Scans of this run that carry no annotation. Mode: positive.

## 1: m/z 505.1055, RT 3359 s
peak_list = [(147.0656,20),(149.0448,100),(150.0436,14),(151.0414,31),(167.0555,17),(221.0840,18),(223.0803,9),(239.0946,8),(281.0511,42),(282.0518,18),(283.0481,52),(299.0616,39),(300.0619,16),(301.0591,41),(328.9633,21),(343.0157,15),(344.9761,14),(345.9770,12),(346.9739,37),(361.0261,17),(416.0368,10),(417.0350,57)]

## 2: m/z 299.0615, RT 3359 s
peak_list = [(91.9780,72),(184.1394,66),(184.1511,70),(204.8500,74),(222.8796,75),(262.0147,100),(289.2226,86),(296.9151,96)]

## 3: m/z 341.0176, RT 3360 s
peak_list = [(81.0043,2),(85.0941,2),(95.1095,4),(111.0241,3),(123.1202,1),(137.1051,2),(185.2075,1),(201.1961,1),(281.2882,1),(285.2889,9),(299.2654,3),(300.2238,1),(323.2955,8),(324.0718,1),(325.0661,100),(326.0659,51),(327.2431,5)]

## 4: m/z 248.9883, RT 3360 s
peak_list = [(112.9775,3),(118.1022,19),(132.0190,100),(135.0355,9),(149.1729,1),(151.0095,2),(176.1459,2),(179.1047,3),(191.1140,5),(192.1225,1),(194.9304,3),(230.0182,1),(238.9787,22),(239.9983,4)]

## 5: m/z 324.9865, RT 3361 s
peak_list = [(309.9617,1),(324.9865,100)]

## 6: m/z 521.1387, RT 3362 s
peak_list = [(109.1006,1),(149.0446,7),(151.0408,1),(252.2681,11),(253.2730,2),(256.2649,2),(264.2684,100),(265.2716,19),(281.0512,5),(282.0506,2),(282.2793,18),(283.0495,5),(283.2800,3),(299.0604,5),(300.0605,3),(301.0587,5),(326.9550,1),(328.9642,1),(346.9742,3),(417.0326,2),(465.3882,1),(502.4987,2)]

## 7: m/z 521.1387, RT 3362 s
peak_list = [(264.3000,26),(265.3033,6),(281.0803,18),(282.1209,11),(283.0876,23),(299.0491,7),(300.0931,4),(301.0920,8),(417.2341,1),(490.6599,3),(491.6656,1),(502.5999,23),(503.6112,13),(505.1861,100)]

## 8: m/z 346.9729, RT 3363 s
peak_list = [(97.0720,36),(150.1846,36),(261.1855,20),(273.2856,28),(291.3485,41),(329.0198,100)]

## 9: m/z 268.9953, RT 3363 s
peak_list = [(123.1631,41),(149.0347,14),(177.0180,8),(191.1821,8),(199.1924,9),(205.1011,6),(207.1805,14),(210.2084,32),(223.2589,18),(227.2175,17),(233.2677,6),(250.1987,19),(251.2487,100)]

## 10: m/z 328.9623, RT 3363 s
peak_list = [(312.9410,2),(313.9395,2),(328.9630,100)]

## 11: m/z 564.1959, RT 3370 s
peak_list = [(123.0942,5),(237.2116,5),(239.2320,8),(251.2668,5),(265.3003,7),(280.3194,8),(313.3349,27),(327.4034,30),(368.4162,12),(503.7431,8),(504.5650,8),(505.4622,5),(506.6003,9),(507.6163,9),(508.6142,7),(518.7321,11),(527.5630,6),(529.7050,5),(532.6044,5),(545.6862,52),(546.7344,100),(547.4938,44)]

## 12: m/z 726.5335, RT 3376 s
peak_list = [(266.3065,2),(267.2821,2),(361.3187,18),(362.3292,30),(363.3719,16),(364.3220,82),(365.2925,100),(366.2873,39),(585.6241,2),(666.6042,4),(667.6702,3),(681.6898,2),(707.5900,18),(708.6512,27)]

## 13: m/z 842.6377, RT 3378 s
peak_list = [(124.9997,4),(146.9814,7),(184.0732,100),(185.0770,3),(190.8578,1),(341.2998,1),(348.7547,2),(478.3161,1),(478.4698,1),(574.4013,1),(580.4025,1),(618.5313,1),(657.5774,13),(659.4993,15),(701.5521,3)]

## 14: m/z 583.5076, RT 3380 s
peak_list = [(135.0973,1),(171.0999,1),(175.1257,1),(189.1531,1),(203.1500,2),(261.2965,2),(267.1966,2),(269.2699,5),(277.3140,2),(279.2939,31),(285.2563,4),(287.3281,2),(297.3188,1),(471.4266,8),(491.6663,6),(509.6543,2),(525.6391,2),(527.4602,100),(547.6323,2),(564.7827,2),(565.6685,22),(566.6684,1)]

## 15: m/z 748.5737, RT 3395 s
peak_list = [(184.0273,100),(184.9941,24),(185.9880,8),(364.3132,10),(385.3062,5),(606.6151,1),(607.6898,1),(623.6606,2),(624.6091,9),(704.6147,8),(705.6149,12),(730.7156,3)]

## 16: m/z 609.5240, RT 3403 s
peak_list = [(161.1077,6),(171.1371,7),(199.1338,7),(203.0805,8),(213.1607,7),(267.2236,6),(269.3008,21),(279.2312,100),(281.2277,7),(285.3153,17),(287.2280,18),(305.3032,59),(311.3369,11),(355.1099,41),(517.6872,14),(535.5585,13),(551.6069,12),(553.4990,20),(573.6801,11),(590.9442,6),(591.6705,76),(592.5737,15)]

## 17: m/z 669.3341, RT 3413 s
peak_list = [(151.1223,1),(165.1405,1),(181.1822,2),(195.2030,1),(277.3320,13),(278.3234,3),(295.3250,100),(296.2698,20),(297.2793,1),(312.3780,1),(340.0608,38),(341.0351,3),(650.0601,1),(650.8248,3),(652.2997,55),(653.3246,12),(654.3755,1)]

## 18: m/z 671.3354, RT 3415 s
peak_list = [(125.0565,1),(151.1140,1),(181.1851,1),(197.1991,1),(277.2314,5),(292.9929,1),(295.2709,50),(296.2636,20),(297.2537,24),(340.0424,7),(341.0633,7),(342.0741,13),(613.5801,1),(651.9148,2),(652.9623,10),(654.2568,100),(654.9284,3)]

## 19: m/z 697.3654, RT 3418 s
peak_list = [(184.9707,2),(283.3169,2),(311.3244,7),(340.1318,2),(551.6363,1),(571.4748,2),(572.6639,9),(573.7155,10),(577.6342,14),(599.6507,100),(613.6673,2),(624.5692,1),(637.5810,2),(638.7446,6),(639.7028,4),(641.5381,4),(653.7316,2),(661.7623,2),(679.0359,5),(679.6974,10),(680.4686,8),(689.1964,2)]

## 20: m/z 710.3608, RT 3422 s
peak_list = [(183.9999,11),(186.0412,4),(311.2500,4),(350.2767,11),(385.4559,4),(454.4703,5),(564.6136,6),(585.6259,82),(586.6774,100),(616.8226,6),(650.8646,4),(651.7495,5),(652.7260,4),(653.7276,14),(654.6752,11),(665.6782,9),(667.5379,7),(674.3929,5),(691.7436,14),(692.7643,25),(693.6061,6),(701.6432,5)]

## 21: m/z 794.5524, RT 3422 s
peak_list = [(184.0512,38),(185.0348,4),(264.2957,9),(611.6412,5),(614.7480,14),(616.8418,2),(632.7820,4),(651.7516,4),(652.7223,21),(653.6855,100),(735.6043,29)]

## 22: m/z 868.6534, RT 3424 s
peak_list = [(184.0829,5),(280.1848,2),(478.4068,2),(490.4683,6),(563.4885,2),(564.6245,2),(600.4639,2),(612.4305,3),(682.5331,6),(683.6782,100),(684.5769,2),(685.7807,2),(727.7094,7),(737.6802,2),(770.6923,2),(781.7952,2),(808.4764,19),(809.6729,10),(810.7380,64),(811.5059,2),(836.9599,2),(850.8546,4)]

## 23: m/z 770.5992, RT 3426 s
peak_list = [(184.0095,100),(185.0277,21),(186.0128,5),(483.5038,1),(586.7169,3),(629.6887,1),(710.6389,14),(711.6289,9),(727.7638,2)]

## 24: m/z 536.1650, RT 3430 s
peak_list = [(147.0656,10),(149.0450,55),(167.0555,9),(207.0325,1),(221.0846,16),(223.0638,12),(225.0431,5),(239.0952,6),(281.0513,100),(283.0300,1),(299.0619,90),(326.9659,12),(341.0176,15),(344.9767,23),(355.0714,3),(359.0289,14),(399.0065,1),(415.0369,51),(479.4013,3),(480.4038,1),(503.1066,2)]

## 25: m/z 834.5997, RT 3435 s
peak_list = [(184.0486,100),(184.8561,2),(524.4697,2),(550.5864,1),(650.7473,3),(651.7778,3),(773.5996,2),(774.6315,20),(775.6631,19),(816.9067,1)]

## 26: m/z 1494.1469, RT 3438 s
peak_list = [(734.0687,4),(734.7000,85),(735.6302,2),(748.7090,14),(760.6968,100),(761.7831,2),(774.7122,14),(819.7675,1),(845.7671,1),(917.7832,5),(943.7394,6),(1435.2244,6)]

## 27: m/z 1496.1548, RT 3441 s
peak_list = [(734.7559,61),(735.7451,90),(736.7262,46),(748.7661,8),(749.7605,12),(750.7438,7),(760.7659,65),(761.7554,100),(762.7316,54),(774.7695,8),(775.7744,14),(776.7831,9),(820.8557,1),(846.9481,1),(917.7791,3),(918.8105,6),(919.8052,3),(943.8387,3),(944.8328,6),(945.8405,4),(1436.2476,2),(1437.2589,10)]

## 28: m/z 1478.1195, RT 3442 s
peak_list = [(716.6561,2),(718.0099,8),(718.6873,100),(732.6849,11),(734.6661,5),(743.7382,1),(744.7208,9),(758.6642,1),(760.6626,71),(761.6802,3),(762.7397,1),(774.6645,13),(803.8022,1),(845.7845,1),(884.7446,1),(901.7196,3),(943.7065,10),(1419.2046,7)]

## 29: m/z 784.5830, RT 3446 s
peak_list = [(184.0171,54),(578.6628,1),(599.6401,3),(600.6357,15),(601.6292,5),(723.6797,9),(724.6292,100),(725.5779,36)]

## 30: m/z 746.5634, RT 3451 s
peak_list = [(184.0287,43),(184.9379,2),(603.7048,9),(604.6931,20),(605.6520,100)]

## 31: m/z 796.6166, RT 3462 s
peak_list = [(184.0142,100),(185.0176,18),(186.0071,4),(612.7636,1),(654.7744,3),(655.7123,13),(736.6981,4),(737.6559,2)]

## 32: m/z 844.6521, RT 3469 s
peak_list = [(184.0922,37),(184.9016,2),(478.5079,2),(554.6569,2),(562.4578,2),(588.4139,3),(657.7964,2),(658.8767,11),(659.7318,100),(661.7226,8),(664.1633,2),(703.6901,73),(704.3458,2),(723.7494,2),(733.0031,2),(746.7767,3),(784.7530,8),(785.7755,51),(786.7444,100),(800.8161,4),(826.8111,18),(827.5891,4)]

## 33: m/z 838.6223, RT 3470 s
peak_list = [(184.0125,100),(184.9996,27),(186.0158,9),(262.0478,9),(505.6011,1),(524.5714,1),(653.6801,25),(740.6015,1),(756.7801,4),(761.6288,2),(778.7383,2),(779.7743,5),(791.7664,4),(820.9348,1)]

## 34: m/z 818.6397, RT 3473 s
peak_list = [(184.0160,54),(184.8840,2),(504.4451,4),(505.4995,5),(506.5571,2),(550.4339,1),(552.4621,6),(633.0833,4),(633.8065,48),(635.6574,1),(677.6785,29),(695.8033,2),(720.6360,1),(758.7408,3),(759.7429,30),(760.7138,100),(774.8007,2),(775.7399,11),(801.0485,1)]

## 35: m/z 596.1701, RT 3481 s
peak_list = [(147.0658,3),(149.0448,14),(167.0554,2),(221.0844,31),(225.0431,3),(239.0950,12),(266.9989,9),(281.0512,17),(285.0097,27),(299.0617,16),(326.9649,2),(341.0534,1),(344.9767,5),(355.0700,100),(373.0815,1),(400.9845,14),(415.0370,9),(418.9954,6),(489.0553,2)]

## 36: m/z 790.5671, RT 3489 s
peak_list = [(120.9658,7),(124.9997,2),(164.0083,19),(184.0734,100),(185.0770,32),(186.0777,31),(187.0814,5),(188.0803,1),(341.3065,1),(443.2542,1),(463.2252,1),(607.5048,2),(627.5330,9),(649.5169,48),(667.5210,2),(731.4994,7),(747.4934,15)]

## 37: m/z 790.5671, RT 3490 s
peak_list = [(184.0200,100),(185.0232,36),(186.0123,33),(187.0124,5),(404.3874,2),(506.4434,1),(507.5239,1),(524.4278,2),(605.6648,75),(607.7211,2),(609.6095,1),(610.9424,1),(627.8433,1),(649.6528,81),(667.6422,5),(731.5909,27),(747.6238,74),(772.7191,1)]

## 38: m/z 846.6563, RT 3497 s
peak_list = [(184.0349,5),(562.3622,1),(635.7436,2),(659.7686,1),(660.8901,1),(661.6639,24),(663.6845,5),(705.6417,100),(706.6159,1),(775.9903,1),(782.6534,6),(783.7167,2),(784.7567,1),(786.5067,2),(787.6842,32),(788.7457,10),(808.7629,3),(809.8066,2),(828.7493,3),(833.1989,1),(837.9694,1)]

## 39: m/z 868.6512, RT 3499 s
peak_list = [(184.0733,100),(207.9982,4),(246.0886,9),(265.2531,2),(321.3660,2),(323.6811,2),(392.0954,3),(478.3295,3),(504.3435,12),(586.3398,3),(644.7990,2),(673.3984,2),(683.5923,13),(685.4175,33),(705.5558,3),(727.5610,3)]

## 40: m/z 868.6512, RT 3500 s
peak_list = [(184.0831,5),(246.1215,5),(292.2044,2),(490.5150,2),(530.6580,1),(586.4680,5),(612.5421,1),(681.8705,2),(683.7414,100),(685.5488,16),(686.6643,2),(705.7728,1),(727.6643,4),(737.8348,1),(770.8073,1),(783.8127,8),(808.7929,11),(809.6567,24),(810.7344,57),(811.5759,1),(825.7472,5),(850.9672,7)]

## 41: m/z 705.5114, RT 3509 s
peak_list = [(184.0026,100),(185.0207,11),(186.0583,3),(366.3876,3),(367.3537,2),(390.2069,1),(392.3687,1),(478.5308,1),(564.5779,7),(593.4337,4),(645.7957,2),(647.5483,16),(649.5181,9),(669.7375,1),(673.6378,2),(687.0304,2),(687.7914,18)]

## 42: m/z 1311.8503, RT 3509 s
peak_list = [(526.5546,17),(552.8958,13),(604.7216,40),(622.8918,14),(760.8003,100),(774.6791,15),(786.7950,21),(787.7449,10),(808.8500,24),(848.5526,25),(860.5729,12),(919.3502,19),(928.8672,41),(948.9362,10),(970.4340,20),(1029.3431,30),(1055.8552,16),(1090.9849,24),(1108.8466,32),(1200.8201,10),(1251.9325,13),(1294.1418,58)]

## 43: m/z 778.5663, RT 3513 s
peak_list = [(294.3186,2),(385.3412,19),(386.3382,32),(387.3401,18),(389.3763,26),(390.3429,72),(391.3500,2),(392.3667,73),(393.3615,100),(394.3427,47),(637.7480,4),(719.7294,2),(734.6929,1),(758.9380,1),(759.7273,15),(760.6960,47)]

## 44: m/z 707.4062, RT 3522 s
peak_list = [(95.0852,5),(97.1009,3),(109.1011,4),(111.1167,2),(123.1168,3),(124.9997,3),(137.1329,1),(184.0734,100),(185.0770,12),(322.0141,10)]

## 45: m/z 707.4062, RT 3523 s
peak_list = [(181.2260,1),(184.0395,54),(185.0502,5),(237.2548,1),(251.3149,1),(322.0585,37),(333.3730,27),(351.3864,100),(371.1905,2),(566.7369,2),(688.0482,1),(688.8277,4),(689.8291,13),(690.4996,44)]

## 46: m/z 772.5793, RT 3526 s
peak_list = [(183.9996,26),(184.9409,1),(629.6971,9),(630.7149,27),(631.6483,100),(712.5099,2),(713.5562,1),(729.4813,1)]

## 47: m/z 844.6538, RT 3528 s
peak_list = [(183.9767,9),(506.4951,1),(580.5348,1),(588.5153,1),(658.8489,3),(659.6818,100),(660.3220,3),(661.5890,1),(702.0933,1),(703.6086,3),(721.5728,8),(785.4874,18),(786.7273,62),(801.7569,4),(819.5967,1),(826.9498,4),(835.6427,1)]

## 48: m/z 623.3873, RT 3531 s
peak_list = [(399.1357,5),(455.1980,31),(511.2607,100),(566.3452,1),(567.3231,21),(623.3843,2)]

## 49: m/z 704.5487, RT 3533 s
peak_list = [(124.9994,1),(184.0733,100),(185.0770,5),(266.2826,1),(267.2872,1),(313.2738,2),(314.2766,2),(339.2890,17),(340.2925,27),(341.2958,17),(364.2614,2),(365.2641,4),(366.2664,2),(563.5368,2)]

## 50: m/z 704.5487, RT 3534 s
peak_list = [(184.0571,13),(185.0210,1),(266.3113,2),(267.2622,2),(313.3536,2),(314.3010,2),(339.3709,15),(340.3799,26),(341.3548,17),(364.3503,68),(365.3545,100),(366.3366,55),(390.3580,6),(391.3680,10),(392.3921,9),(393.3953,3),(394.3766,2),(563.6622,17),(685.6852,4),(686.6978,30)]

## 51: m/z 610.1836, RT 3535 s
peak_list = [(147.0657,3),(149.0450,15),(167.0555,2),(221.0845,30),(225.0432,2),(239.0952,11),(266.9991,8),(268.9782,1),(281.0513,17),(285.0098,24),(299.0620,16),(326.9662,2),(339.0389,1),(341.0179,1),(344.9768,4),(355.0702,100),(373.0806,1),(400.9848,14),(415.0370,11),(418.9955,6),(489.0558,2)]

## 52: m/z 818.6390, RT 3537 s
peak_list = [(184.0069,26),(504.4615,5),(505.4860,1),(526.4809,1),(550.4138,2),(552.6529,2),(632.8644,1),(633.7227,100),(634.7277,1),(676.3533,3),(677.6237,19),(695.6836,3),(720.8173,2),(758.6625,3),(759.6515,24),(760.7187,15),(774.9106,2),(775.6856,20),(800.9588,2)]

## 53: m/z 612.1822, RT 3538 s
peak_list = [(149.0452,33),(221.0849,50),(222.0855,19),(223.0815,14),(239.0954,17),(266.9996,11),(281.0518,24),(282.0522,14),(283.0491,13),(285.0101,34),(286.0104,20),(287.0073,17),(299.0623,21),(300.0627,12),(301.0595,12),(355.0710,90),(356.0710,88),(357.0682,100),(400.9852,10),(401.9857,14),(402.9835,18),(417.0358,13)]

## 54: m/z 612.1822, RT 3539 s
peak_list = [(221.1802,5),(222.1875,2),(223.1552,2),(267.0586,1),(269.0810,1),(281.1332,4),(282.1288,3),(283.1207,4),(285.0581,1),(299.0990,1),(355.3064,75),(356.2015,57),(357.0524,100),(371.1422,3),(372.1395,3),(373.1218,5),(417.0862,2),(491.1191,1),(578.2438,2),(579.1966,8),(594.1486,1),(595.1768,3)]

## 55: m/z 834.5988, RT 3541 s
peak_list = [(183.9845,34),(496.4194,2),(649.6823,2),(650.6395,1),(651.6461,17),(693.6379,6),(747.5787,5),(774.6106,8),(775.6188,100),(776.6296,5),(816.7123,2)]

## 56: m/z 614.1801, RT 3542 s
peak_list = [(149.0449,21),(151.0414,10),(221.0845,24),(222.0852,12),(223.0812,24),(241.0917,9),(283.0484,18),(285.0098,12),(286.0101,10),(287.0066,26),(288.0067,8),(301.0590,18),(355.0702,22),(356.0709,32),(357.0680,100),(358.0681,49),(359.0657,63),(402.9831,11),(403.9824,8),(404.9807,13),(417.0348,9),(419.0326,10)]

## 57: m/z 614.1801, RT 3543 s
peak_list = [(221.0464,3),(222.0905,2),(223.0607,4),(269.0337,2),(281.1015,2),(282.0714,1),(283.0788,4),(285.0782,2),(301.0835,2),(355.1111,20),(356.1425,29),(357.1261,100),(358.1185,51),(359.1127,69),(371.1248,2),(373.2255,5),(374.1386,3),(375.1306,4),(580.7020,2),(581.3275,8),(596.6293,2),(597.2650,6)]

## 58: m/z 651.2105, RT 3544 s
peak_list = [(235.2953,4),(253.2673,3),(266.2634,2),(278.3143,3),(337.3551,4),(345.0947,4),(419.3808,3),(493.5570,2),(508.8534,4),(511.4668,4),(577.6809,2),(590.8386,2),(591.6363,3),(593.5297,9),(594.5866,7),(595.7315,8),(605.6187,6),(606.8084,5),(619.6873,2),(632.7663,52),(633.7787,100),(634.8849,9)]

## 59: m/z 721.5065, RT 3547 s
peak_list = [(144.9541,6),(175.8607,4),(184.0733,100),(185.0768,14),(208.9685,6),(234.7899,5),(273.2769,4),(274.1461,7),(320.0564,4),(356.1493,5),(392.8885,5),(423.3822,5),(439.1857,6),(480.5191,5),(511.8416,4),(521.3308,6),(551.3245,13),(553.0640,5),(607.3911,9)]

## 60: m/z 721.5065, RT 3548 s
peak_list = [(165.9665,4),(184.1068,100),(185.1274,11),(186.1067,4),(269.1855,4),(422.5032,6),(467.7374,4),(481.4868,5),(482.4019,4),(575.5865,3),(578.7104,4),(580.5561,67),(597.6313,15),(598.3226,4),(606.7079,5),(611.6309,3),(647.7923,3),(661.7609,3),(663.6257,18),(685.9381,5),(703.6885,24),(704.7339,22)]

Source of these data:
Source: Homo sapiens
Acquired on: LTQ Orbitrap Velos
Preparation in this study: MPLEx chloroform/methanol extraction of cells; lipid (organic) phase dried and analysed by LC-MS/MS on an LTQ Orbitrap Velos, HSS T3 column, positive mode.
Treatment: icMERS-CoV infection
Material: primary lung fibroblasts
Time: 0 h
Method: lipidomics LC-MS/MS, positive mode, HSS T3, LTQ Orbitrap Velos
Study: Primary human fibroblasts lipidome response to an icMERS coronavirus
